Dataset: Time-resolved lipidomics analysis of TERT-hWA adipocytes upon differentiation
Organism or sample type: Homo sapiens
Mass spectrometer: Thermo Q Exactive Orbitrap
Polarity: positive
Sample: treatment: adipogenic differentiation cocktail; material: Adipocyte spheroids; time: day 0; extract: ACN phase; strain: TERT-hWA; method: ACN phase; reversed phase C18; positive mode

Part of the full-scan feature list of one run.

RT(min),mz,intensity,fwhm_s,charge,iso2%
1.30,294.241,8.1e4,16,-,-
1.30,254.248,6.8e4,22,-,-
1.30,328.248,6.6e4,32,-,-
1.30,285.185,6.4e4,22,-,-
1.30,305.211,6.2e4,30,-,-
1.30,257.211,5.5e4,16,-,-
1.30,283.227,5.2e4,35,-,-
1.30,315.301,4.9e4,17,-,-
1.30,292.226,4.8e4,27,-,-
1.30,263.201,3.4e4,16,-,-
1.30,422.770,3.1e4,105,-,-
1.30,319.225,3.0e4,32,-,-
1.35,325.200,9.6e4,19,-,-
1.35,306.264,9.5e4,8,-,-
1.35,370.259,7.9e4,27,-,-
1.35,350.269,7.5e4,40,-,-
1.35,330.264,6.1e4,46,-,-
1.35,283.190,5.8e4,32,-,-
1.35,358.295,4.1e4,51,-,-
1.35,328.285,4.0e4,43,-,-
1.35,317.316,3.4e4,38,-,-
1.35,536.803,3.1e4,59,-,-
1.35,538.800,3.0e4,46,-,-
1.35,374.290,3.0e4,43,-,-
1.39,376.306,9.5e4,11,-,-
1.39,565.354,8.9e4,11,-,-
1.39,343.132,8.7e4,11,-,-
1.39,323.220,8.4e4,38,-,-
1.39,356.243,7.4e4,27,-,-
1.39,368.280,7.1e4,11,-,-
1.39,345.240,3.5e4,13,-,-
1.44,337.236,8.8e4,41,-,-
1.44,499.315,7.7e4,11,-,-
1.44,280.248,6.9e4,11,-,-
1.44,316.285,6.6e4,38,-,-
1.44,253.162,5.9e4,11,-,-
1.44,332.259,4.6e4,16,-,-
1.44,280.227,4.3e4,14,-,-
1.44,398.290,3.7e4,13,-,-
1.44,346.296,3.6e4,30,-,-
1.48,293.210,8.1e4,40,-,-
1.48,320.243,7.6e4,13,-,-
1.48,364.811,5.6e4,273,-,-
1.48,277.216,4.3e4,30,-,-
1.48,366.301,3.4e4,43,-,-
1.48,271.206,2.2e4,21,-,-
1.48,474.772,2.1e4,22,-,-
1.53,365.136,1.4e5,11,-,-
1.53,277.180,1.1e5,11,-,-
1.53,364.284,5.8e4,16,-,-
1.53,291.195,5.4e4,13,-,-
1.53,271.115,4.8e4,13,-,-
1.53,468.260,3.1e4,19,-,-
1.53,367.246,3.1e4,27,-,-
1.53,280.890,2.2e4,32,-,-
1.53,336.238,1.8e4,21,-,-
1.57,840.569,1.5e5,8,-,-
1.57,384.275,1.4e5,13,-,-
1.57,429.302,1.3e5,8,-,-
1.57,339.217,1.2e5,11,-,-
1.57,382.259,9.2e4,11,-,-
1.57,271.191,6.2e4,11,-,-
1.57,286.274,3.8e4,91,-,-
1.61,556.283,1.3e5,8,-,-
1.61,307.188,1.1e5,11,-,-
1.61,265.217,7.7e4,16,-,-
1.61,378.322,7.6e4,13,-,-
1.61,255.178,2.6e4,11,-,-
1.61,277.163,2.0e4,11,-,-
1.66,425.135,8.1e4,13,-,-
1.66,251.201,7.4e4,29,-,-
1.66,380.223,5.6e4,11,-,-
1.66,483.094,4.3e4,13,-,-
1.66,398.174,3.7e4,11,-,-
1.66,305.246,2.5e4,13,-,-
1.70,369.348,1.6e5,11,-,-
1.70,288.254,1.1e5,11,-,-
1.70,372.275,1.0e5,11,-,-
1.70,415.106,8.8e4,13,-,-
1.70,412.306,7.3e4,11,-,-
1.70,477.097,7.2e4,13,-,-
1.70,704.517,6.5e4,11,-,-
1.70,499.079,5.2e4,13,-,-
1.70,493.123,4.9e4,13,-,-
1.70,344.244,3.1e4,13,-,-
1.70,396.312,2.2e4,13,-,-
1.70,426.801,1.9e4,29,-,-
1.70,390.249,1.9e4,21,-,-
1.70,273.861,1.9e4,37,-,-
1.75,343.259,9.9e4,11,-,-
1.75,529.383,8.7e4,11,-,-
1.75,660.490,7.7e4,11,-,-
1.75,314.306,6.5e4,13,-,-
1.75,256.300,3.2e4,13,-,-
1.75,290.233,2.6e4,16,-,-
1.79,507.370,1.3e5,11,-,-
1.79,616.464,1.2e5,11,-,-
1.79,277.238,3.7e4,11,-,-
1.79,298.274,3.4e4,67,-,-
1.79,334.274,3.2e4,32,-,-
1.79,296.863,2.2e4,83,-,-
1.84,592.373,1.4e5,8,-,-
1.84,572.438,1.3e5,11,-,-
1.84,324.254,1.1e5,13,-,-
1.84,542.325,9.0e4,13,-,-
1.84,278.894,6.1e4,137,-,-
1.84,319.285,3.1e4,11,-,-
1.84,315.272,2.5e4,16,-,-
1.84,300.822,2.5e4,96,-,-
1.88,528.411,1.3e5,13,-,-
1.88,342.168,1.1e5,8,-,-
1.88,368.293,1.1e5,11,-,-
1.88,500.278,1.1e5,13,-,-
1.88,310.202,8.6e4,8,-,-
1.88,352.248,8.2e4,11,-,-
1.88,340.261,7.3e4,11,-,-
1.88,265.144,6.6e4,11,-,-
1.88,346.880,4.9e4,182,-,-
1.88,366.264,4.6e4,21,-,-
1.88,470.333,4.3e4,13,-,-
1.88,294.879,3.9e4,150,-,-
1.88,746.527,3.4e4,13,-,-
1.88,368.810,2.9e4,104,-,-
1.88,394.296,1.9e4,19,-,-
1.93,484.385,1.4e5,13,-,-
1.93,306.852,1.1e5,249,-,-
1.93,864.627,1.0e5,11,-,-
1.93,281.173,8.8e4,13,-,-
1.93,318.301,7.9e4,11,-,-
1.93,276.217,5.7e4,19,-,-
1.93,702.501,4.7e4,16,-,-
1.93,399.179,4.3e4,19,-,-
1.93,374.327,3.6e4,72,-,-
1.93,430.854,2.0e4,19,-,-
1.97,320.259,1.6e5,13,-,-
1.97,318.243,9.7e4,16,-,-
1.97,658.475,8.5e4,11,-,-
1.97,362.866,5.2e4,171,-,-
1.97,392.265,2.5e4,24,-,-
1.97,322.273,2.4e4,21,-,-
1.97,342.829,2.2e4,37,-,-
1.97,266.197,1.9e4,54,-,-
2.01,440.359,1.6e5,13,-,-
2.01,614.448,1.2e5,11,-,-
2.01,386.291,4.6e4,11,-,-
2.01,624.945,2.4e4,19,-,-
2.06,396.333,1.5e5,13,-,-
2.06,275.237,1.2e5,8,-,-
2.06,338.306,9.5e4,8,-,-
2.06,372.311,5.8e4,21,-,-
2.06,810.558,5.5e4,11,-,-
2.06,344.280,5.2e4,29,-,-
2.06,602.430,4.2e4,32,-,-
2.06,349.235,2.7e4,16,-,-
2.10,384.311,1.6e5,11,-,-
2.10,398.291,1.5e5,11,-,-
2.10,352.306,1.5e5,16,-,-
2.10,766.532,8.5e4,11,-,-
2.10,331.226,6.4e4,13,-,-
2.10,513.095,3.6e4,13,-,-
2.10,580.919,2.9e4,30,-,-
2.15,722.506,1.5e5,13,-,-
2.15,305.269,1.1e5,19,-,-
2.15,439.151,6.9e4,16,-,-
2.15,558.403,6.4e4,27,2,-
2.15,468.309,6.0e4,11,-,-
2.15,491.113,5.7e4,19,-,-
2.15,507.139,4.8e4,16,-,-
2.15,429.122,4.7e4,16,-,-
2.15,340.285,3.9e4,61,-,-
2.15,335.279,3.8e4,29,-,-
2.15,394.239,3.3e4,13,-,-
2.15,317.210,3.0e4,13,-,-
2.15,398.327,2.2e4,16,-,-
2.15,497.109,2.2e4,11,-,-
2.19,332.331,1.6e5,11,-,-
2.19,401.233,1.5e5,8,-,-
2.19,383.222,1.2e5,8,-,-
2.19,418.259,1.2e5,8,-,-
2.19,446.291,1.0e5,8,-,-
2.19,367.210,8.3e4,24,-,-
2.19,536.391,6.9e4,30,2,-
2.19,309.283,6.4e4,16,-,-
2.19,362.853,5.4e4,260,-,-
2.19,602.932,2.5e4,21,-,-
2.19,284.222,2.4e4,86,-,-
2.19,406.245,2.0e4,24,-,-
2.19,416.374,2.0e4,27,-,-
2.19,387.156,1.9e4,13,-,-
2.24,390.285,1.2e5,16,-,-
2.24,492.365,6.4e4,37,2,-
2.24,362.254,6.3e4,16,-,-
2.24,514.377,6.2e4,27,2,-
2.24,253.216,5.3e4,19,-,-
2.24,466.375,5.1e4,13,-,-
2.24,391.108,4.5e4,11,-,-
2.24,340.249,4.5e4,13,-,-
2.24,293.173,3.0e4,201,-,-
2.24,323.222,2.9e4,30,-,-
2.24,514.815,2.2e4,35,-,-
